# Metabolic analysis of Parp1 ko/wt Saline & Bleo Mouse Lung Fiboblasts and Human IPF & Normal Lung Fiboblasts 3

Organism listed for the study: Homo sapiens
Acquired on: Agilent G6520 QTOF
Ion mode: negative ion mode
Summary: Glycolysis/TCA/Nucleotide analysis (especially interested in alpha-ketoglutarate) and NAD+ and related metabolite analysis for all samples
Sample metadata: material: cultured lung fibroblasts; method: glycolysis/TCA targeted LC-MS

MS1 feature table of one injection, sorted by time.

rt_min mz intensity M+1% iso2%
31.42 712.487 6.0e2 - -
31.42 250.977 5.3e2 - -
31.43 134.998 5.8e2 - -
31.43 211.060 5.6e2 - -
31.43 187.096 5.2e2 - -
31.45 173.956 6.3e2 - -
31.47 197.804 5.6e2 - -
31.47 297.151 5.3e2 - -
31.47 303.235 4.9e2 - -
31.48 225.077 8.8e2 - -
31.48 269.247 8.4e2 - -
31.48 828.986 7.8e2 - -
31.48 723.978 7.1e2 - -
31.48 158.080 5.1e2 - -
31.50 305.022 8.8e2 - -
31.50 209.069 7.4e2 - -
31.50 978.970 7.2e2 - -
31.50 1010.013 5.8e2 - -
31.50 469.943 5.6e2 - -
31.53 279.231 5.0e2 - -
31.55 134.998 5.3e2 - -
31.56 174.954 7.4e2 - -
31.56 209.066 6.5e2 - -
31.58 423.090 7.5e2 - -
31.58 152.933 7.4e2 - -
31.58 258.923 6.4e2 - -
31.58 1006.977 5.9e2 - -
31.58 984.987 5.0e2 - -
31.60 250.041 7.2e2 - -
31.60 713.485 5.2e2 - -
31.60 481.963 5.2e2 - -
31.61 174.992 8.7e2 - -
31.61 199.169 8.6e2 - -
31.61 185.154 5.1e2 - -
31.61 347.007 5.0e2 - -
31.65 345.089 1.1e3 - -
31.65 176.988 1.0e3 - -
31.65 299.005 8.6e2 - -
31.65 303.234 7.1e2 - -
31.65 725.991 6.7e2 - -
31.65 174.059 5.6e2 - -
31.66 357.929 7.1e2 - -
31.66 225.082 6.2e2 - -
31.71 325.009 8.8e2 - -
31.71 723.485 7.4e2 - -
31.71 183.003 7.4e2 - -
31.71 138.017 7.3e2 - -
31.71 181.005 5.3e2 - -
31.71 152.936 5.2e2 - -
31.73 299.000 9.0e2 - -
31.73 347.011 8.0e2 - -
31.73 858.979 7.9e2 - -
31.73 286.911 6.9e2 - -
31.73 165.039 6.9e2 - -
31.73 982.296 6.8e2 - -
31.73 1036.044 5.2e2 - -
31.75 151.049 6.9e2 - -
31.75 192.910 4.9e2 - -
31.76 713.495 5.4e2 - -
31.76 272.878 4.9e2 - -
31.80 757.979 7.3e2 - -
31.81 223.023 9.1e2 - -
31.81 435.083 6.8e2 - -
31.81 387.018 6.2e2 - -
31.81 113.020 5.7e2 - -
31.83 225.077 8.7e2 - -
31.83 357.927 8.2e2 - -
31.83 305.015 7.6e2 - -
31.83 211.064 7.6e2 - -
31.83 134.970 7.0e2 - -
31.83 305.249 6.9e2 - -
31.83 242.218 6.5e2 - -
31.83 181.005 5.7e2 - -
31.85 272.884 6.0e2 - -
31.85 711.484 5.7e2 - -
31.86 209.067 7.9e2 - -
31.86 723.980 6.7e2 - -
31.86 157.085 5.9e2 - -
31.88 192.069 5.7e2 - -
31.90 134.999 5.8e2 - -
31.90 158.082 5.2e2 - -
31.91 262.066 7.4e2 - -
31.91 357.932 7.3e2 - -
31.91 469.942 6.8e2 - -
31.91 329.091 5.5e2 - -
31.93 174.989 8.1e2 - -
31.93 262.061 6.8e2 - -
31.93 984.997 6.6e2 - -
31.93 183.004 5.8e2 - -
31.93 960.993 5.8e2 - -
31.93 276.049 5.6e2 - -
31.93 1080.012 5.6e2 - -
31.93 313.078 5.3e2 - -
31.93 249.977 5.2e2 - -
31.95 176.991 8.7e2 - -
31.95 152.931 8.1e2 - -
31.95 271.159 5.2e2 - -
31.96 269.248 8.4e2 - -
31.96 165.040 5.9e2 - -
31.98 712.486 5.7e2 - -
